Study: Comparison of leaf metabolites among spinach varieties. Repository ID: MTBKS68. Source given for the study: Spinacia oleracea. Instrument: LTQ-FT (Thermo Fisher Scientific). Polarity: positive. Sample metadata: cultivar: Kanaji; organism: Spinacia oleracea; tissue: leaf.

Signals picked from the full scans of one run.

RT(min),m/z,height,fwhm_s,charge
43.16,778.434,9.4e3,25,-
43.16,389.251,8.7e3,37,-
43.16,775.473,7.8e3,33,-
43.18,306.743,1.6e4,59,-
43.18,188.019,1.4e4,37,-
43.18,614.509,8.5e3,16,-
43.18,392.300,6.4e3,18,-
43.21,975.547,2.2e4,55,-
43.21,938.547,1.5e4,57,-
43.21,390.261,1.4e4,15,-
43.21,470.358,1.0e4,10,-
43.23,488.773,2.7e4,96,-
43.23,376.031,2.4e4,10,-
43.23,778.588,1.6e4,68,1
43.23,954.521,1.4e4,38,-
43.23,382.029,1.3e4,54,-
43.23,595.473,1.1e4,18,-
43.25,732.554,2.4e4,326,-
43.25,1386.819,1.8e4,53,-
43.25,622.276,1.7e4,37,-
43.25,378.029,1.5e4,13,-
43.25,757.527,1.4e4,19,-
43.28,389.264,2.0e4,84,-
43.28,775.568,9.7e3,46,-
43.30,381.036,2.3e4,61,-
43.30,759.603,1.0e4,15,-
43.30,780.439,9.2e3,13,-
43.30,390.253,7.8e3,23,-
43.30,759.511,6.1e3,13,-
43.33,955.601,4.2e4,10,-
43.33,392.294,3.7e4,22,-
43.33,759.590,2.7e4,52,-
43.33,142.097,2.3e4,6,-
43.33,780.616,1.3e4,29,-
43.35,613.513,1.1e4,25,-
43.35,613.444,6.6e3,48,-
43.38,378.029,2.0e4,13,-
43.38,775.553,1.8e4,12,1
43.38,754.541,1.8e4,101,-
43.38,480.283,1.4e4,22,-
43.38,839.501,1.1e4,13,-
43.40,376.031,2.5e4,12,-
43.40,188.019,1.5e4,15,-
43.40,786.563,8.9e3,7,-
43.40,780.626,8.7e3,10,-
43.43,956.565,2.9e4,33,2
43.43,469.354,1.7e4,50,-
43.43,775.504,1.6e4,45,-
43.43,959.574,1.6e4,51,-
43.43,852.811,1.3e4,25,3
43.43,389.761,1.3e4,32,-
43.43,394.328,1.3e4,15,-
43.43,389.779,8.9e3,35,-
43.45,939.547,6.3e3,12,-
43.45,784.472,6.1e3,18,-
43.47,390.268,3.2e4,74,2
43.47,968.635,1.8e4,22,-
43.47,655.514,1.7e4,59,-
43.47,595.473,1.5e4,18,-
43.50,497.344,3.4e4,13,-
43.50,390.781,2.2e4,15,-
43.52,335.258,1.4e4,23,-
43.52,392.796,1.1e4,10,-
43.52,782.595,7.0e3,28,-
43.55,786.555,1.3e4,12,-
43.55,948.579,7.8e3,15,-
43.57,389.271,3.9e4,18,-
43.57,613.503,1.9e4,74,-
43.57,1140.662,1.2e4,26,-
43.57,937.636,9.7e3,35,-
43.57,778.407,7.2e3,10,-
43.57,716.517,5.6e3,12,-
43.60,376.031,2.9e4,34,-
43.60,390.271,2.7e4,71,-
43.60,1388.838,2.3e4,26,1
43.60,1120.732,1.9e4,73,-
43.60,382.030,1.8e4,34,-
43.60,610.269,1.0e4,25,-
43.60,477.299,9.6e3,12,-
43.60,758.509,9.4e3,15,-
43.62,758.587,3.4e4,25,-
43.62,853.479,1.3e4,16,-
43.65,776.559,7.5e3,9,-
43.67,142.097,2.0e4,10,-
43.67,188.020,1.6e4,13,-
43.67,389.279,1.5e4,7,-
43.67,781.454,7.1e3,18,-
43.69,390.769,1.6e4,22,-
43.69,379.286,1.4e4,6,-
43.69,810.436,8.4e3,16,-
43.72,654.510,3.6e4,90,-
43.72,957.569,1.9e4,59,-
43.72,955.669,1.3e4,12,-
43.72,607.266,1.1e4,12,-
43.72,390.253,9.2e3,12,-
43.72,782.497,9.1e3,25,-
43.72,260.187,7.5e3,22,-
43.74,782.528,2.0e4,48,-
43.74,394.333,1.3e4,10,-
43.77,540.947,4.2e4,18,-
